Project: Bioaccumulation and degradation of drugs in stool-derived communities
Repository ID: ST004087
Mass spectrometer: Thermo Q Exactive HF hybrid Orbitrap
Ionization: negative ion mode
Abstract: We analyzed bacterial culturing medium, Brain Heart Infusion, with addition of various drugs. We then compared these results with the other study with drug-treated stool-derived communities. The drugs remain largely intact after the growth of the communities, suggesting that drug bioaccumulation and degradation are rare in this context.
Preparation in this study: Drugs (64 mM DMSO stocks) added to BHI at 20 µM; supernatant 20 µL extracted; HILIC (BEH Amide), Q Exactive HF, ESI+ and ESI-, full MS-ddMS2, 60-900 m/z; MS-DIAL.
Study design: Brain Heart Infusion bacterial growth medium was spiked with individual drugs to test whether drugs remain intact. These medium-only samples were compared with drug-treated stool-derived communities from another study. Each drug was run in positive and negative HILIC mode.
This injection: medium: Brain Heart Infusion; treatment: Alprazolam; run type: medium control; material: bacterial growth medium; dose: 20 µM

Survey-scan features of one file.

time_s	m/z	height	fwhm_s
156	85.028	1.1e6	2
156	129.019	9.8e5	3
156	583.311	8.6e5	2
156	264.110	6.1e5	2
156	470.189	5.2e5	2
156	280.989	4.6e5	2
156	259.007	4.0e5	2
156	61.987	2.7e5	2
156	352.150	1.8e5	5
156	64.270	1.6e5	2
156	99.008	1.5e5	14
156	177.040	1.5e6	3
156	188.092	1.3e6	3
156	666.348	1.2e6	2
156	301.152	1.1e6	2
156	205.065	8.4e5	2
156	275.089	6.2e5	2
156	343.199	4.0e5	2
156	132.066	3.8e5	2
156	445.231	2.5e5	4
156	118.467	1.3e5	3
157	640.332	1.3e6	2
157	353.157	7.3e5	2
157	228.062	6.4e5	2
157	704.310	5.8e5	3
157	435.200	5.8e5	2
157	774.333	5.5e5	2
157	292.130	4.9e5	2
157	335.146	3.3e5	2
157	129.102	3.3e5	3
157	273.942	1.8e5	3
157	447.192	1.2e6	3
157	302.172	9.8e5	2
157	576.234	6.3e5	2
157	286.104	3.9e5	2
157	327.117	3.0e5	2
157	241.081	2.8e5	2
157	233.078	2.6e5	2
157	311.050	1.8e5	2
157	431.142	1.1e6	2
157	475.205	6.3e5	2
157	351.105	6.0e5	2
157	261.073	5.3e5	2
157	329.060	4.8e5	2
157	459.138	4.4e5	1
157	104.034	4.0e5	3
157	399.273	2.4e5	3
157	283.055	2.3e5	2
157	60.766	2.1e5	2
157	473.153	1.9e5	2
157	60.765	1.8e5	2
157	241.119	1.5e5	2
158	433.194	5.0e5	2
158	407.167	3.9e5	2
158	406.183	3.5e5	4
158	153.066	2.9e5	2
158	64.783	2.8e5	3
158	64.782	2.5e5	3
158	301.131	2.3e5	3
158	171.077	1.9e5	2
158	327.168	1.7e5	2
158	275.071	6.9e5	2
158	331.113	6.4e5	3
158	854.427	4.2e5	2
158	576.271	4.0e5	2
158	250.094	3.8e5	5
158	218.116	1.4e5	3
159	395.131	9.6e5	3
159	435.246	5.8e5	2
159	242.126	4.3e5	2
159	364.199	2.3e5	2
159	88.039	7.4e5	2
159	355.199	6.5e5	2
159	353.049	3.7e5	2
159	439.194	3.3e5	2
160	156.066	1.4e6	3
160	315.093	1.1e6	3
160	436.157	9.8e5	2
160	209.066	9.7e5	5
160	354.141	9.4e5	2
160	130.062	7.0e5	2
160	171.040	4.3e5	2
160	275.089	4.2e5	3
160	191.763	4.2e5	3
160	349.162	4.1e5	11
160	219.051	4.0e5	3
160	202.035	3.7e5	3
160	187.072	3.5e5	2
160	526.253	3.4e5	2
160	215.115	3.4e5	2
160	202.071	3.2e5	2
160	401.204	2.9e5	6
160	245.046	2.8e5	4
160	247.044	2.7e5	2
160	510.231	2.3e5	2
160	389.130	2.2e5	3
160	365.157	1.9e5	3
160	87.008	1.5e6	4
160	316.115	1.4e6	2
160	229.047	1.3e6	2
